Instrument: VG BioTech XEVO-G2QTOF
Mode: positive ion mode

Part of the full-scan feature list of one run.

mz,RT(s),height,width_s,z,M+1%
609.093,350,3.6e2,9,-,-
1022.405,350,2.9e2,8,-,-
651.211,350,2.6e2,16,-,-
745.139,350,2.4e2,10,-,-
610.107,350,1.5e2,9,-,-
523.198,350,1.2e2,12,-,-
109.102,350,1.1e2,19,-,-
614.264,353,1.9e2,10,-,-
486.205,353,1.6e2,10,-,-
1255.278,354,2.6e2,10,-,-
748.150,354,1.3e2,4,-,-
545.187,355,2.7e2,11,-,-
927.439,355,1.2e2,5,-,-
652.190,355,1.2e2,4,-,-
163.038,356,3.9e2,12,-,-
169.121,356,1.5e2,6,-,-
295.229,356,1.2e2,15,-,-
123.118,356,1.1e2,23,-,-
567.216,357,2.5e2,3,-,-
395.329,357,2.0e2,3,-,-
377.316,357,1.7e2,12,-,-
203.180,357,1.6e2,9,-,-
643.402,357,4.1e2,4,-,-
661.406,357,3.1e2,5,1,44
891.419,357,2.9e2,5,-,-
892.443,357,2.7e2,2,-,-
927.456,357,2.7e2,5,-,-
749.144,357,1.9e2,4,-,-
377.334,357,1.3e2,5,-,-
589.205,358,1.9e2,5,-,-
224.171,358,1.5e2,4,-,-
169.082,358,1.1e2,4,-,-
662.272,358,2.1e2,4,-,-
662.254,359,2.5e2,3,-,-
589.218,359,2.4e2,5,-,-
303.573,361,2.2e2,4,-,-
302.570,361,2.2e2,4,-,-
158.001,361,1.7e2,5,-,-
139.985,361,1.3e2,11,-,-
224.167,361,1.2e2,6,-,-
570.227,362,3.3e2,4,-,-
565.214,362,3.0e2,20,-,-
379.334,362,2.4e2,3,-,-
1082.320,362,1.8e2,6,-,-
545.195,362,1.4e2,5,-,-
492.167,362,2.5e2,5,-,-
158.966,363,2.3e2,6,-,-
186.955,363,1.6e2,6,-,-
1082.904,363,1.4e2,5,-,-
1082.629,363,1.4e2,3,-,-
169.088,363,1.5e2,6,-,-
449.102,364,1.3e2,11,-,-
139.110,364,1.2e2,3,-,-
1082.486,364,2.5e2,2,-,-
624.209,364,1.6e2,2,-,-
610.135,364,1.3e2,2,-,-
128.953,364,1.3e2,9,-,-
529.194,364,1.6e2,3,-,-
503.189,364,1.3e2,1,-,-
537.264,365,2.2e2,3,-,-
527.191,365,2.0e2,2,-,-
530.254,365,1.4e2,2,-,-
1082.577,365,1.4e2,3,-,-
1082.883,365,1.4e2,4,-,-
90.508,365,2.5e2,2,-,-
564.202,365,1.8e2,2,-,-
184.981,365,1.7e2,3,-,-
581.221,365,1.7e2,2,-,-
484.213,365,1.3e2,3,-,-
188.956,365,1.2e2,2,-,-
529.210,365,1.2e2,2,-,-
513.215,365,4.0e2,2,-,-
491.162,365,3.0e2,2,-,-
610.186,365,1.7e2,1,-,-
947.386,365,1.6e2,2,-,-
677.391,365,1.3e2,2,-,-
483.193,365,2.6e2,1,-,-
544.204,365,2.3e2,1,-,-
634.326,365,1.7e2,2,-,-
628.248,365,1.5e2,1,-,-
634.303,366,2.4e2,1,-,-
449.111,366,2.2e2,3,-,-
504.224,366,1.6e2,1,-,-
623.217,366,4.0e2,1,-,-
495.208,366,3.0e2,3,-,-
547.198,366,1.9e2,4,-,-
565.198,366,1.1e2,1,-,-
111.521,366,1.8e2,3,-,-
453.265,366,1.7e2,1,-,-
149.932,366,1.3e2,1,-,-
491.181,366,1.3e2,1,-,-
169.979,366,3.6e2,3,-,-
163.040,366,2.9e2,1,-,-
509.197,366,2.6e2,1,-,-
511.212,366,1.1e2,1,-,-
157.998,366,1.1e2,1,-,-
537.245,366,2.1e2,2,-,-
128.949,366,1.3e2,1,-,-
389.690,366,1.2e2,1,-,-
224.164,367,2.0e2,4,-,-
